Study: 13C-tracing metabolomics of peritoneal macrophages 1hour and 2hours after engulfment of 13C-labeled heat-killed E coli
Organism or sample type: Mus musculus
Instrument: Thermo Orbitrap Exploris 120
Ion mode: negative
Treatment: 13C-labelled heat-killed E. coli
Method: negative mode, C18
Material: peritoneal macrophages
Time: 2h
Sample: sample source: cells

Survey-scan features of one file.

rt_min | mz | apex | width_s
3.44 | 375.286 | 7.1e4 | 3
3.44 | 83.025 | 2.7e5 | 2
3.44 | 734.615 | 9.1e4 | 8
3.44 | 650.305 | 7.3e4 | 3
3.44 | 341.195 | 6.1e4 | 2
3.45 | 539.390 | 1.6e5 | 4
3.45 | 268.059 | 1.5e5 | 7
3.45 | 714.428 | 1.2e5 | 19
3.45 | 377.299 | 1.1e5 | 2
3.45 | 91.317 | 1.8e5 | 3
3.45 | 240.081 | 9.2e4 | 4
3.45 | 705.580 | 7.6e4 | 4
3.45 | 712.989 | 6.9e4 | 2
3.46 | 278.055 | 1.9e5 | 10
3.46 | 768.551 | 1.0e5 | 14
3.46 | 818.549 | 9.7e4 | 2
3.46 | 745.559 | 8.7e4 | 5
3.46 | 453.271 | 7.1e4 | 5
3.46 | 816.574 | 6.6e4 | 7
3.46 | 421.156 | 5.6e4 | 2
3.46 | 699.479 | 1.4e5 | 7
3.46 | 791.403 | 1.2e5 | 4
3.46 | 174.887 | 1.1e5 | 5
3.46 | 899.624 | 1.0e5 | 3
3.46 | 392.317 | 9.3e4 | 9
3.46 | 501.248 | 7.5e4 | 2
3.46 | 82.972 | 6.3e4 | 2
3.46 | 125.900 | 1.1e5 | 4
3.46 | 348.093 | 1.1e5 | 4
3.46 | 149.995 | 1.0e5 | 9
3.46 | 792.576 | 8.7e4 | 7
3.47 | 365.280 | 3.8e5 | 2
3.47 | 266.151 | 1.3e5 | 6
3.47 | 724.483 | 9.3e4 | 4
3.47 | 396.296 | 8.8e4 | 4
3.47 | 375.302 | 7.2e4 | 4
3.47 | 72.607 | 7.1e4 | 7
3.47 | 525.374 | 3.9e5 | 26
3.47 | 509.330 | 1.8e5 | 14
3.47 | 366.222 | 1.4e5 | 12
